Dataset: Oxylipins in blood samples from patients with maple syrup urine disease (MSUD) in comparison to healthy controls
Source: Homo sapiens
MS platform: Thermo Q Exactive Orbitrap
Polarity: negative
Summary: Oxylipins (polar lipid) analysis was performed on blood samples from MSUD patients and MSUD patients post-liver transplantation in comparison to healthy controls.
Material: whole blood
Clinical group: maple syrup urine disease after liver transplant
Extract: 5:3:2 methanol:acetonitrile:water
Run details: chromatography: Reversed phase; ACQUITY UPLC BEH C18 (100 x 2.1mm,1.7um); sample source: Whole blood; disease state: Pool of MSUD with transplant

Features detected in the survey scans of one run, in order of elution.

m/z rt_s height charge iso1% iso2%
315.076 242 1.3e5 - - -
413.255 242 9.3e4 - - -
341.099 242 8.9e4 - - -
319.104 242 7.7e4 - - -
520.305 242 6.6e4 - - -
568.363 243 3.3e5 1 34 -
253.217 243 2.3e5 1 19 -
442.318 243 2.2e5 1 26 -
518.290 243 1.2e5 1 30 -
510.305 243 6.9e4 - - -
279.197 243 2.6e5 1 20 -
405.228 243 9.7e4 - - -
367.192 243 7.5e4 - - -
468.274 243 6.3e4 - - -
249.083 244 5.8e4 - - -
481.366 244 5.5e4 - - -
361.239 244 8.6e4 - - -
566.347 244 6.6e4 - - -
251.165 244 5.8e4 - - -
447.276 245 2.6e5 1 32 -
432.312 245 1.7e5 1 29 -
449.151 245 2.0e5 1 24 28
215.165 245 2.0e5 1 13 -
418.198 245 1.7e5 - - -
345.244 245 6.7e4 - - -
480.310 246 4.1e5 1 31 -
397.224 246 2.0e5 1 22 -
299.223 246 9.7e4 - - -
277.181 246 7.9e4 - - -
291.197 246 7.0e4 - - -
337.239 246 4.2e5 1 23 -
385.308 246 1.5e5 1 26 -
249.078 246 1.4e5 - - -
248.960 246 1.2e5 - - -
497.168 246 1.2e5 - - -
371.244 246 9.3e4 - - -
604.327 246 7.8e4 - - -
285.207 246 4.9e5 1 18 -
591.354 246 1.5e5 1 38 -
569.171 246 1.3e5 - - -
333.207 246 1.1e5 - - -
303.233 247 1.7e5 1 21 -
492.333 247 1.6e5 1 33 -
549.307 247 8.6e4 1 36 -
205.123 247 8.2e4 - - -
556.326 247 7.4e4 - - -
437.291 247 2.3e5 1 26 -
293.213 247 1.9e5 1 20 -
514.258 247 1.9e5 1 26 -
546.282 247 1.6e5 1 34 -
459.273 247 9.4e4 - - -
307.155 247 8.1e4 - - -
281.139 247 6.8e4 - - -
451.247 248 9.4e4 - - -
584.260 248 6.4e4 - - -
283.138 248 5.8e4 - - -
144.102 248 2.7e5 - - -
598.291 248 8.2e4 1 35 -
267.197 248 4.4e5 1 18 -
325.239 248 2.3e5 1 26 -
424.344 248 2.3e5 1 25 -
576.376 248 1.9e5 1 38 -
608.302 248 1.9e5 1 35 -
257.176 248 1.8e5 1 16 -
188.092 248 1.8e5 - - -
604.308 248 1.7e5 1 29 -
422.328 248 1.7e5 1 28 -
458.305 248 1.6e5 1 28 31
337.200 248 1.1e5 - - -
347.221 248 1.0e5 - - -
477.323 248 1.0e5 1 25 -
582.314 248 8.7e4 - - -
526.292 248 7.7e4 - - -
429.301 249 2.1e5 1 27 -
475.307 249 1.9e5 1 31 -
281.212 249 7.0e4 - - -
506.990 250 2.3e5 1 15 -
392.977 250 9.3e4 - - -
487.328 250 8.4e4 - - -
394.237 250 8.0e4 - - -
534.985 250 4.9e5 1 13 -
442.994 250 1.2e5 - - -
431.317 251 1.7e5 1 25 -
251.165 251 1.1e5 - - -
432.180 251 6.3e4 - - -
448.174 251 6.2e4 - - -
595.386 251 5.8e4 - - -
316.948 251 6.0e4 - - -
512.201 252 1.1e5 - - -
504.310 252 7.6e4 - - -
363.255 253 1.8e5 1 24 -
539.342 253 7.6e4 - - -
529.206 254 7.6e4 - - -
494.349 254 1.5e5 1 29 -
305.249 254 1.1e5 - - -
597.022 255 8.1e4 - - -
392.149 256 9.2e4 - - -
408.143 256 5.7e4 - - -
544.305 256 3.2e5 1 31 -
479.284 256 2.4e5 1 29 -
542.290 256 1.0e5 1 30 -
333.206 257 5.8e4 - - -
299.223 257 1.3e5 - - -
207.175 257 9.5e4 - - -
480.310 257 9.0e4 - - -
251.165 257 8.8e4 - - -
431.140 257 7.5e4 - - -
301.239 257 2.8e5 1 19 -
552.376 257 2.4e5 1 33 -
195.138 257 2.0e5 - - -
323.221 257 1.8e5 1 19 -
307.159 257 1.7e5 1 14 48
398.328 257 1.6e5 1 26 -
229.181 257 1.0e5 - - -
558.314 257 9.6e4 1 41 -
580.287 257 6.7e4 - - -
144.102 258 4.4e5 1 7 -
363.216 258 3.8e5 - - -
400.344 258 3.6e5 1 23 -
188.092 258 3.1e5 - - -
580.309 258 2.1e5 1 25 -
434.305 258 1.7e5 1 25 31
272.232 258 1.5e5 - - -
415.318 258 1.4e5 1 26 -
574.292 258 1.1e5 - - -
502.292 258 1.0e5 - - -
694.564 258 7.4e4 - - -
521.294 258 6.8e4 - - -
364.227 259 4.5e5 - - -
351.164 259 1.6e5 1 24 -
540.295 259 6.8e4 - - -
654.303 259 7.3e4 - - -
542.253 259 5.9e4 - - -
352.117 260 8.7e4 - - -
453.323 260 2.8e5 1 29 -
283.228 260 2.4e5 1 18 -
291.160 260 7.2e4 - - -
255.088 260 1.5e5 - - -
333.136 260 1.2e5 - - -
387.216 261 1.2e5 - - -
301.217 261 7.8e4 - - -
630.303 261 6.5e4 - - -
424.247 261 1.7e5 1 22 -
720.579 261 8.1e4 1 49 -
365.140 261 7.7e4 - - -
480.310 261 7.7e4 1 28 -
144.102 262 3.6e5 1 8 -
327.254 262 3.3e5 1 23 -
578.391 262 3.1e5 1 37 8
426.359 262 2.8e5 1 30 -
188.092 262 2.5e5 - - -
424.344 262 2.2e5 1 26 -
460.320 262 1.8e5 1 33 34
606.324 262 1.7e5 1 34 -
349.236 262 1.2e5 1 29 -
600.307 262 1.0e5 1 33 -
584.329 262 9.5e4 1 49 -
528.308 262 8.9e4 1 29 -
361.200 262 7.7e4 - - -
580.287 263 4.2e5 1 33 7
452.278 263 2.5e5 1 23 -
502.271 263 2.0e5 1 25 29
566.250 263 1.5e5 1 30 -
149.008 263 1.2e5 - - -
648.275 263 8.8e4 - - -
525.325 263 8.6e4 1 46 -
166.039 263 7.1e4 - - -
343.228 263 2.4e5 1 23 -
606.303 263 7.6e4 - - -
394.237 263 5.8e4 - - -
207.138 264 2.4e5 1 15 -
481.354 264 1.2e5 1 33 -
542.252 264 1.8e5 1 30 -
221.154 264 1.4e5 - - -
378.242 264 9.3e4 1 26 -
456.209 264 6.5e4 2 36 -
560.301 264 5.9e4 - - -
474.263 265 3.6e5 1 21 -
517.242 265 1.5e5 - - -
540.295 265 1.4e5 1 26 -
433.219 265 9.4e4 - - -
311.259 265 6.8e4 - - -
321.174 265 6.3e4 - - -
544.306 265 4.4e5 1 33 -
453.323 265 2.7e5 1 32 -
373.045 265 1.9e5 1 26 17
543.390 265 5.7e4 - - -
250.145 265 1.8e5 1 16 -
470.225 265 8.0e4 - - -
480.279 266 2.0e5 1 33 -
233.154 266 6.3e4 - - -
496.365 267 1.4e5 1 27 -
492.235 267 9.8e4 1 28 -
307.264 267 8.9e4 - - -
612.331 267 3.6e5 1 36 9
387.216 267 1.2e5 1 24 -
476.979 268 2.0e5 - - -
392.977 268 1.3e5 - - -
468.273 268 7.9e4 - - -
699.846 268 7.8e4 2 66 -
463.271 268 6.5e4 - - -
456.973 268 5.8e4 - - -
563.016 268 5.6e4 - - -
606.303 269 4.3e5 1 30 -
313.239 269 2.8e5 1 19 -
478.294 269 2.0e5 1 24 -
528.287 269 2.0e5 1 23 32
674.290 269 8.2e4 1 42 -
465.286 269 6.8e4 - - -
452.279 269 2.6e5 1 23 -
458.349 269 7.0e4 - - -
368.148 270 7.7e4 - - -
271.228 270 2.7e5 - - -
656.319 270 2.0e5 1 33 -
345.244 270 1.1e5 1 24 -
578.302 270 8.2e4 - - -
538.280 270 7.9e4 - - -
277.145 271 3.1e5 1 13 -
592.266 271 1.8e5 1 36 -
570.322 271 7.5e4 - - -
325.238 271 5.5e4 - - -
526.315 272 3.2e5 1 27 -
680.318 272 1.7e5 1 36 -
602.302 272 7.8e4 1 44 -
341.270 272 6.7e4 - - -
556.326 272 5.1e5 1 27 5
554.302 272 3.2e5 1 27 27
504.310 272 2.2e5 1 32 -
700.306 272 1.1e5 1 31 -
616.296 272 8.2e4 1 36 -
678.311 272 6.0e4 - - -
624.314 272 5.6e4 - - -
185.154 272 1.2e5 - - -
509.294 273 1.2e5 1 38 -
540.294 273 9.8e4 1 30 -
720.331 273 8.6e4 1 68 -
321.244 273 2.0e5 1 24 -
518.250 273 1.1e5 - - -
433.218 273 1.0e5 - - -
514.216 274 4.1e5 1 20 -
493.336 274 2.2e5 1 33 -
676.493 274 2.0e5 1 35 -
436.200 274 1.8e5 1 21 36
698.475 274 1.6e5 1 34 -
462.204 274 1.1e5 - - -
427.201 274 6.8e4 - - -
497.312 274 6.8e4 - - -
462.228 274 6.5e4 2 65 -
498.201 274 6.1e4 - - -
560.209 274 5.8e4 - - -
414.219 274 5.8e4 - - -
779.473 274 3.2e5 1 46 -
508.199 274 2.5e5 1 27 -
492.222 274 2.1e5 1 36 -
478.167 274 1.0e5 - - -
476.208 274 8.3e4 - - -
176.912 274 8.0e4 - - -
343.248 274 6.7e4 - - -
333.220 274 6.5e4 - - -
405.286 274 6.1e4 - - -
476.219 274 1.0e5 - - -
477.322 274 1.0e5 - - -
523.310 275 2.9e5 1 39 -
431.316 275 1.4e5 1 29 -
303.233 275 1.2e5 - - -
323.169 275 7.5e4 - - -
396.252 275 5.9e4 - - -
305.176 275 9.3e4 - - -
408.252 275 7.7e4 - - -
716.358 275 6.0e4 - - -
403.271 275 5.9e4 - - -
578.302 275 3.5e5 1 29 29
243.196 275 2.7e5 1 17 -
528.309 275 2.3e5 1 27 -
363.216 275 1.8e5 - - -
734.368 275 1.7e5 1 56 -
614.347 275 1.1e5 1 37 -
640.294 275 9.9e4 - - -
724.305 275 8.4e4 1 54 -
515.252 275 5.6e4 - - -
468.273 276 1.3e5 1 24 -
660.256 276 8.9e4 1 37 -
768.431 276 8.5e4 1 41 -
566.251 276 7.7e4 - - -
438.263 277 1.1e5 1 30 -
279.164 277 4.2e5 1 13 -
379.156 277 1.6e5 - - -
439.343 277 7.7e4 - - -
619.289 277 3.8e5 1 34 9
766.415 277 6.5e4 - - -
700.306 278 3.6e5 1 32 -
616.295 278 3.5e5 1 29 -
553.326 278 2.7e5 1 20 -
205.159 278 2.6e5 1 17 -
678.311 278 2.2e5 1 42 18
507.320 278 1.9e5 1 25 -
694.289 278 1.8e5 1 25 -
622.290 278 1.4e5 1 37 29
608.358 278 1.3e5 1 40 -
183.012 278 9.1e4 - - -
648.292 278 8.6e4 - - -
141.084 278 8.2e4 - - -
590.250 278 7.1e4 - - -
768.294 278 6.6e4 - - -
693.997 278 6.3e4 - - -
507.745 278 6.1e4 - - -
650.949 278 5.9e4 1 46 -
746.299 278 5.5e4 - - -
319.195 278 1.7e5 - - -
345.244 278 1.7e5 - - -
520.268 278 1.7e5 1 28 -
279.233 278 1.5e5 - - -
594.302 278 1.2e5 - - -
466.292 278 1.0e5 - - -
202.939 278 9.8e4 - - -
198.941 278 9.7e4 - - -
452.279 278 8.4e4 - - -
143.011 278 7.3e4 - - -
762.276 278 7.2e4 - - -
516.287 278 6.7e4 - - -
319.264 278 6.3e4 - - -
694.994 278 5.9e4 - - -
236.930 278 5.8e4 - - -
347.259 279 3.9e5 1 26 -
595.288 279 1.5e5 1 30 -
363.254 279 1.3e5 1 23 -
408.252 279 1.2e5 - - -
528.274 279 9.9e4 1 25 -
643.289 279 8.4e4 - - -
538.279 279 8.3e4 - - -
746.349 279 6.3e4 - - -
675.347 279 5.5e4 - - -
319.228 279 2.8e5 1 29 -
558.237 279 1.6e5 1 26 29
465.286 279 1.5e5 - - -
614.259 279 1.5e5 1 42 -
303.233 279 1.4e5 - - -
692.996 279 1.3e5 - - -
125.070 279 8.3e4 - - -
692.000 279 7.5e4 - - -
584.240 279 7.0e4 - - -
525.330 279 6.5e4 - - -
421.227 280 2.6e5 1 25 -
630.236 280 1.7e5 1 33 -
636.256 280 3.2e5 1 35 -
598.251 280 1.3e5 1 31 -
594.282 280 1.1e5 - - -
600.204 280 1.0e5 1 44 -
752.395 280 7.8e4 1 52 -
620.231 280 6.7e4 - - -
397.227 280 2.6e5 1 18 -
489.359 280 2.4e5 1 37 -
420.252 280 1.2e5 1 25 -
656.022 280 1.1e5 - - -
540.295 280 9.3e4 - - -
704.244 280 6.0e4 - - -
614.347 281 3.8e5 1 36 -
317.212 281 2.8e5 1 20 -
321.244 281 1.9e5 1 23 -
441.253 281 1.3e5 - - -
410.268 281 7.1e4 - - -
485.279 281 6.7e4 - - -
339.254 282 1.2e5 - - -
540.352 282 3.6e5 1 28 -
570.285 282 3.0e5 1 29 -
566.250 282 2.9e5 1 29 -
144.102 282 1.4e5 - - -
580.407 282 1.2e5 1 31 -
428.374 282 1.2e5 - - -
329.270 282 9.6e4 - - -
435.312 282 9.0e4 - - -
188.092 282 8.7e4 - - -
462.335 282 7.1e4 - - -
612.254 282 1.2e5 1 25 -
712.405 282 1.0e5 1 34 -
506.247 282 8.0e4 2 56 -
687.277 282 8.0e4 - - -
426.359 282 7.2e4 - - -
351.254 282 7.0e4 - - -
327.254 282 6.4e4 - - -
606.236 282 6.2e4 - - -
206.942 282 6.1e4 - - -
608.339 282 5.5e4 - - -
558.284 282 5.5e4 - - -
479.302 283 5.6e4 - - -
761.522 284 2.5e5 1 38 -
516.232 284 2.0e5 1 22 -
341.212 284 1.2e5 - - -
510.215 284 1.1e5 - - -
494.237 284 9.3e4 - - -
438.216 284 7.9e4 - - -
783.504 284 6.1e4 - - -
552.331 284 2.7e5 1 33 -
528.273 284 1.8e5 1 27 -
454.294 284 1.1e5 1 22 -
392.257 284 5.0e5 1 21 -
520.268 284 4.2e5 1 31 -
794.441 284 1.0e5 1 45 -
710.346 284 9.2e4 1 36 -
555.273 284 7.4e4 - - -
